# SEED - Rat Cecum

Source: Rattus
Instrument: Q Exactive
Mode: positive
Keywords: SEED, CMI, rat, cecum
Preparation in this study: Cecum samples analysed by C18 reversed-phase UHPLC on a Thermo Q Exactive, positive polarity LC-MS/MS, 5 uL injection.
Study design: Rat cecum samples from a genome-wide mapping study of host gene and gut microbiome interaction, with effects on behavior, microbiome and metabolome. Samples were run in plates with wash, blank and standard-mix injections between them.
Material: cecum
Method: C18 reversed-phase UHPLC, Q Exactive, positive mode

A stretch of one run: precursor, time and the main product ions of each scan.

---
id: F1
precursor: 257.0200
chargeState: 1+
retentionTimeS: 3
mz: [111.0893, 140.0678, 176.8380, 189.0319]
h: [100, 28, 7, 30]

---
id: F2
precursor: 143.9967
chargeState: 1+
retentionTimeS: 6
mz: [83.9300, 84.9378, 84.9597, 97.0080, 102.9485, 102.9702, 120.0235, 120.9808, 121.9662, 122.0191]
h: [2, 3, 100, 8, 6, 18, 24, 3, 5, 32]

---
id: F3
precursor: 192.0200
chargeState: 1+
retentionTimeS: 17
mz: [62.9821, 74.0604, 84.0807, 133.0646, 146.0188, 147.0026, 148.9643, 174.0137, 174.9977]
h: [100, 5, 2, 9, 4, 19, 5, 92, 61]

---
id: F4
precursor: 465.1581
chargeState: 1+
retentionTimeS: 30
mz: [69.9467, 70.0652, 84.0809, 110.0711, 129.1020, 150.0564, 224.9420, 465.1565]
h: [6, 10, 19, 10, 10, 5, 6, 100]

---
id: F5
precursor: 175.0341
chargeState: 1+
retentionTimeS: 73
mz: [59.9716, 60.0559, 70.0653, 129.9392, 132.0803, 146.0600, 147.0631, 151.9375, 175.0342]
h: [3, 5, 8, 3, 5, 100, 18, 6, 30]

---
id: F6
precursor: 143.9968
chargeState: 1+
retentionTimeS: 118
mz: [72.0810, 84.9597, 86.0964, 97.0076, 102.0126, 102.9700, 120.0233, 120.9806, 121.9660, 122.0191]
h: [2, 100, 9, 12, 3, 19, 32, 7, 3, 36]

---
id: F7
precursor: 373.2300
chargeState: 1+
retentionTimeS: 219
mz: [86.0964, 262.9113, 322.2145, 333.0620]
h: [7, 7, 7, 100]

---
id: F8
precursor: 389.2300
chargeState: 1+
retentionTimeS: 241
mz: [66.9560, 79.9906, 144.8716, 242.0417, 329.2562, 389.2324]
h: [5, 5, 5, 5, 6, 100]

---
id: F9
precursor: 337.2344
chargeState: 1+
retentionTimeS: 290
mz: [68.0193, 180.7928, 319.2220, 337.2326]
h: [3, 3, 31, 100]

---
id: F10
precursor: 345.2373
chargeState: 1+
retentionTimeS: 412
mz: [55.0441, 99.9179, 123.0436, 137.0595, 345.2389]
h: [5, 6, 11, 10, 100]

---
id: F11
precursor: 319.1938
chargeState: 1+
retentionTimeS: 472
mz: [56.9652, 69.9359, 118.1462, 147.1740, 319.1940]
h: [8, 3, 4, 4, 100]

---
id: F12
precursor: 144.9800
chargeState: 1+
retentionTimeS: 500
mz: [62.9294, 103.9554, 120.9655, 121.9660, 144.9821]
h: [20, 13, 3, 100, 4]

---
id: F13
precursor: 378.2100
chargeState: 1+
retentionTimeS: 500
mz: [70.9581, 72.9373, 90.9476, 257.0833, 333.1509, 335.1665, 336.1717, 337.1821, 338.1849, 353.1780, 355.1929, 356.1961, 378.2073]
h: [3, 8, 3, 3, 12, 53, 8, 100, 14, 7, 76, 11, 4]

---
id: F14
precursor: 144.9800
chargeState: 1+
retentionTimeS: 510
mz: [62.9294, 103.9555, 120.9647, 121.9660, 144.9820]
h: [19, 13, 4, 100, 4]

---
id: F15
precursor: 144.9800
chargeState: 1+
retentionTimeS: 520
mz: [62.9294, 103.9556, 120.9650, 121.9660, 144.9819]
h: [19, 14, 3, 100, 4]

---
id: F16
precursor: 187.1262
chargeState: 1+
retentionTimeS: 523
mz: [83.0857, 88.0215, 102.8574, 122.9643, 187.1226]
h: [10, 60, 6, 46, 100]

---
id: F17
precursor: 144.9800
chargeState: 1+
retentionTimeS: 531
mz: [62.9294, 103.9555, 120.9648, 121.9660, 144.9821]
h: [21, 15, 3, 100, 4]

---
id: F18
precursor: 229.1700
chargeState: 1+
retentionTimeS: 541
mz: [53.0815, 229.1694]
h: [4, 100]

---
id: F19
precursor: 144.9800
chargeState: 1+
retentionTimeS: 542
mz: [62.9294, 103.9554, 120.9647, 121.9660, 144.9818]
h: [19, 13, 5, 100, 5]

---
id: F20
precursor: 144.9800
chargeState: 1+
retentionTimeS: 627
mz: [62.9295, 103.9552, 120.9650, 121.9660, 144.9821]
h: [18, 15, 2, 100, 6]

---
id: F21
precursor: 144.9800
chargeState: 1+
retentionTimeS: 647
mz: [62.9295, 103.9552, 121.9660]
h: [20, 14, 100]

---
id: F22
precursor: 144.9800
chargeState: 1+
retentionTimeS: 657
mz: [62.9293, 103.9554, 121.9660, 144.9823]
h: [20, 16, 100, 7]

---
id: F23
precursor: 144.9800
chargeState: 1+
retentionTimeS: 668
mz: [62.9294, 103.9555, 121.9660, 137.9833, 144.9820]
h: [14, 14, 100, 2, 5]

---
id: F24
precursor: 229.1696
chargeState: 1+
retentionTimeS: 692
mz: [67.0902, 138.9371, 229.1693]
h: [6, 6, 100]

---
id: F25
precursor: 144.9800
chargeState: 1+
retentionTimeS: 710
mz: [62.9294, 103.9554, 121.9660, 144.9820]
h: [19, 16, 100, 4]

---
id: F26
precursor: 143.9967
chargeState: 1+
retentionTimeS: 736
mz: [56.9653, 62.9295, 78.9972, 84.9597, 97.0076, 102.0129, 102.9481, 102.9701, 103.9555, 120.0235, 120.9650, 120.9805, 121.9661, 122.0191]
h: [3, 6, 4, 100, 16, 4, 4, 17, 6, 44, 6, 4, 40, 70]

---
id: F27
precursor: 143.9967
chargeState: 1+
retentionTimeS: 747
mz: [56.9652, 83.9299, 84.9378, 84.9597, 97.0074, 102.9481, 102.9702, 120.0235, 120.9653, 120.9809, 121.9659, 122.0191]
h: [2, 5, 2, 100, 9, 7, 19, 25, 4, 8, 9, 43]
